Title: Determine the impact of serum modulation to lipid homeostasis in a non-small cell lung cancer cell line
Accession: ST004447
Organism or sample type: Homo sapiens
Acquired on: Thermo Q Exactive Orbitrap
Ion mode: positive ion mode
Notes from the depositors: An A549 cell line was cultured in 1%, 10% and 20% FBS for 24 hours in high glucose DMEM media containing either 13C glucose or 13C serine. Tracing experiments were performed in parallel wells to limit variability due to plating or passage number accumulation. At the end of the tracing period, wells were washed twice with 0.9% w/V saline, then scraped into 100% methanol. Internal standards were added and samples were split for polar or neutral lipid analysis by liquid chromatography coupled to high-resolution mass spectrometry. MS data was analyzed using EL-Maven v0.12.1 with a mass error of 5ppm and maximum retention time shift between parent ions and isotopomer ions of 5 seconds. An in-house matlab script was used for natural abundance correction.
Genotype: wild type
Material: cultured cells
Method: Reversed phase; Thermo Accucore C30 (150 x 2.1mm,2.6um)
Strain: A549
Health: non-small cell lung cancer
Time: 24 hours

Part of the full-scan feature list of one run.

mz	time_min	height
822.827	20.77	1.1e5
834.679	20.79	1.9e5
624.620	20.79	1.7e5
800.707	20.79	1.3e5
626.626	20.79	1.1e5
812.698	20.80	5.4e5
622.613	20.80	4.3e5
503.493	20.80	2.0e5
604.603	20.80	1.9e5
952.273	20.80	1.7e5
801.657	20.82	1.3e5
804.640	20.83	1.7e5
863.698	20.86	1.7e5
851.750	20.86	1.1e5
845.729	20.87	2.2e5
828.683	20.88	1.2e5
522.561	20.88	1.1e5
920.710	20.90	2.3e5
899.719	20.90	2.1e5
802.669	20.91	8.6e5
776.653	20.91	3.2e5
938.837	20.91	1.8e5
922.717	20.91	1.7e5
839.688	20.92	9.1e5
852.683	20.92	5.6e5
877.717	20.92	5.4e5
844.678	20.92	5.1e5
852.647	20.92	4.9e5
847.688	20.92	4.6e5
830.749	20.92	4.6e5
923.720	20.92	3.5e5
851.702	20.92	3.3e5
835.766	20.92	2.4e5
1068.347	20.92	2.3e5
855.715	20.92	2.0e5
856.660	20.92	2.0e5
901.726	20.92	1.8e5
881.731	20.92	1.8e5
878.699	20.92	1.4e5
831.753	20.93	6.0e5
